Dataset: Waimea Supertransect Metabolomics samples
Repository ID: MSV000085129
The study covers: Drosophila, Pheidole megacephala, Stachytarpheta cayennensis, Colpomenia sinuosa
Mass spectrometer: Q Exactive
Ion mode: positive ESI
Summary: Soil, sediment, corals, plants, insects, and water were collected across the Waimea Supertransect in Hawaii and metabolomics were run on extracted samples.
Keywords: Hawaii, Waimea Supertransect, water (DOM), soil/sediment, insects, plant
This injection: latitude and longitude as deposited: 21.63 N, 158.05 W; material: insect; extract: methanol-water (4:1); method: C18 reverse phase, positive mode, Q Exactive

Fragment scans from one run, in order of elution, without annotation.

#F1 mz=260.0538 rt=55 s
260.054 <100>;
151.098 <8>;
177.114 <8>;
216.050 <8>;
136.087 <7>;
110.072 <7>;
111.092 <5>;
176.093 <5>;
160.087 <5>;
98.014 <4>;
233.997 <4>;
76.995 <4>
